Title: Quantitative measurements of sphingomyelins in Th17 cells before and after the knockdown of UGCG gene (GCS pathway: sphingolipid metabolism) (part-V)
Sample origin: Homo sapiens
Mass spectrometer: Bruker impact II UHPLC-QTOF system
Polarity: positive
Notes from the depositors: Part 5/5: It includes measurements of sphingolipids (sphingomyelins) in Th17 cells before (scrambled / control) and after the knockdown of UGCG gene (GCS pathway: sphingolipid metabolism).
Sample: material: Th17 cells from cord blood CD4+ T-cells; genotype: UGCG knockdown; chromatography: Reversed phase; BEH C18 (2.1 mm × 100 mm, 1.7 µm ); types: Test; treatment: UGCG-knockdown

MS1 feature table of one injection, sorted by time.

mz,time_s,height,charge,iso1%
520.432,250,9.3e2,-,-
585.405,250,7.4e2,-,-
480.422,250,4.5e3,1,33
700.507,250,1.8e3,1,46
431.273,250,1.5e3,-,-
691.413,250,1.5e3,1,64
654.511,250,1.1e3,1,49
392.370,251,1.4e3,-,-
538.463,251,1.4e3,1,40
846.574,251,7.4e2,2,63
559.396,252,1.2e3,2,59
610.484,252,1.2e3,-,-
684.557,252,8.9e2,-,-
783.569,253,3.6e3,1,53
259.187,253,4.1e3,1,20
436.396,253,3.0e3,1,27
433.234,253,2.3e3,1,26
241.177,253,1.9e3,1,15
734.553,253,1.0e3,1,44
359.312,254,4.5e3,1,25
341.302,254,3.5e3,1,23
750.523,254,2.4e3,1,45
407.198,254,1.3e3,-,-
1080.782,254,7.4e2,1,63
379.202,254,1.3e3,1,34
494.438,255,1.5e3,1,40
802.548,255,1.1e3,2,76
537.382,255,1.1e3,2,90
373.096,255,7.9e2,-,-
566.458,255,1.5e3,1,36
372.098,255,1.1e3,-,-
640.531,255,7.6e2,-,-
939.588,256,2.6e3,1,56
371.098,256,2.4e3,-,-
478.174,256,1.3e3,1,50
1036.758,256,1.0e3,1,71
954.549,256,8.8e2,-,-
392.370,256,2.0e3,1,29
992.735,256,1.6e3,1,50
401.337,256,1.1e3,-,-
800.578,256,1.0e3,1,71
505.386,257,5.0e3,2,57
780.537,257,1.1e3,2,105
448.115,257,2.3e3,1,37
489.141,257,2.0e3,1,31
395.252,257,1.4e3,-,-
433.385,258,4.3e3,1,38
450.411,258,2.8e3,1,29
522.432,258,2.0e3,1,39
515.369,258,8.0e2,2,61
483.373,258,3.5e3,2,47
736.510,258,1.3e3,-,-
440.354,258,7.6e2,-,-
521.114,259,1.8e3,-,-
948.712,259,1.5e3,1,57
538.141,259,1.2e3,-,-
522.116,259,1.2e3,-,-
523.114,259,9.0e2,-,-
845.584,259,8.9e2,1,67
596.505,259,8.7e2,-,-
759.024,259,8.6e2,-,-
331.317,259,2.2e3,-,-
723.138,259,1.9e3,1,74
660.395,259,1.7e3,1,49
644.422,259,1.1e3,-,-
904.686,260,2.0e3,1,54
737.011,260,1.0e3,2,62
473.315,260,9.5e2,1,44
429.085,260,7.7e2,-,-
461.360,260,1.9e3,2,53
478.406,260,1.6e3,1,38
353.299,260,1.3e3,1,28
686.411,260,9.7e2,1,43
423.320,260,8.0e2,-,-
983.554,261,2.2e3,1,61
714.496,261,1.4e3,2,84
968.678,261,9.4e2,1,47
307.031,261,1.7e3,-,-
532.382,262,8.7e2,-,-
458.309,262,8.4e2,-,-
489.309,262,2.8e3,1,33
860.661,262,2.5e3,1,51
562.246,262,1.9e3,1,33
481.280,262,1.4e3,-,-
552.479,262,1.2e3,-,-
527.265,262,1.1e3,-,-
517.351,262,9.5e2,-,-
592.257,262,8.3e2,-,-
459.299,263,5.7e3,1,33
497.254,263,4.1e3,1,32
476.325,263,2.1e3,1,34
441.330,263,1.9e3,1,38
457.304,263,2.9e3,-,-
434.382,263,1.0e3,-,-
439.340,263,1.0e3,-,-
846.441,263,8.8e2,1,70
801.546,264,2.1e3,1,65
400.284,264,1.8e3,1,35
692.483,264,1.2e3,2,59
924.654,264,1.0e3,1,53
421.214,264,9.6e2,-,-
816.634,264,2.6e3,1,44
806.501,264,9.3e2,1,59
440.292,265,1.4e3,-,-
384.328,265,9.8e2,-,-
402.337,265,8.8e2,-,-
654.547,265,7.8e2,-,-
670.469,265,9.5e2,-,-
466.307,265,8.5e2,1,44
424.319,265,7.5e2,-,-
385.341,265,7.5e2,-,-
508.453,266,2.8e3,1,40
395.309,267,1.1e3,-,-
734.528,267,8.4e2,-,-
772.609,267,2.6e3,1,55
674.471,268,2.2e3,1,37
483.214,268,1.4e3,1,34
880.630,268,1.0e3,1,52
670.972,268,8.1e2,-,-
728.583,269,2.7e3,1,43
610.520,269,9.7e2,-,-
884.659,269,9.5e2,-,-
794.585,270,1.7e3,1,52
302.248,270,1.3e3,-,-
467.406,270,1.1e3,-,-
244.876,271,1.2e3,-,-
579.416,271,7.5e2,-,-
362.923,271,8.3e2,-,-
509.320,272,4.2e3,1,31
684.557,272,3.0e3,1,42
488.391,272,2.7e3,1,33
493.346,272,1.1e3,-,-
609.423,272,8.1e2,-,-
836.602,272,1.0e3,1,44
345.333,273,2.0e3,-,-
636.455,273,1.7e3,1,66
585.387,273,8.0e2,-,-
462.132,273,7.9e2,-,-
840.635,273,7.8e2,1,69
640.531,274,2.9e3,1,44
566.495,274,2.0e3,1,48
662.470,274,1.2e3,1,63
456.437,274,4.4e3,1,26
437.433,274,1.1e3,-,-
396.324,275,1.2e3,-,-
786.562,275,1.2e3,1,62
505.308,275,7.8e2,-,-
441.294,275,5.3e3,-,-
595.426,275,9.0e2,2,81
312.323,276,2.3e3,-,-
700.486,276,9.6e2,-,-
608.461,276,5.1e3,1,39
519.135,276,4.3e3,1,48
522.260,276,4.0e3,1,41
275.161,276,1.3e3,-,-
242.878,276,1.1e3,-,-
569.495,276,7.8e2,-,-
646.412,276,7.6e2,-,-
289.037,276,7.4e2,-,-
596.505,277,3.4e3,1,44
642.205,277,1.8e3,1,59
452.143,277,1.3e3,-,-
450.145,277,1.2e3,-,-
551.367,277,1.0e3,-,-
329.241,277,8.1e2,-,-
430.177,277,7.8e2,-,-
513.141,277,7.8e2,-,-
412.203,277,7.5e2,-,-
630.441,277,7.4e2,-,-
420.316,277,2.5e3,-,-
491.172,277,2.5e3,1,23
442.297,277,1.9e3,-,-
307.258,277,1.7e3,1,22
527.223,277,1.3e3,1,36
459.269,277,1.3e3,1,41
601.417,277,1.3e3,1,44
428.238,277,1.1e3,-,-
796.609,277,8.3e2,1,51
426.179,277,7.4e2,-,-
367.315,278,4.2e3,1,27
421.325,278,2.5e3,1,44
525.224,278,1.9e3,-,-
400.260,278,5.2e3,1,24
467.310,278,3.9e3,1,30
383.289,278,3.2e3,1,24
451.335,278,9.7e2,-,-
376.294,279,5.0e3,1,36
360.320,279,3.5e3,1,35
399.343,279,3.4e3,1,31
289.019,279,1.2e3,-,-
838.577,279,8.8e2,2,71
435.230,279,8.0e2,-,-
437.299,279,2.7e3,1,30
624.536,279,1.8e3,1,46
343.319,279,1.1e3,-,-
722.525,279,9.4e2,-,-
552.479,280,3.9e3,1,34
493.326,280,3.5e3,1,35
599.403,280,1.7e3,1,43
477.353,280,1.3e3,1,32
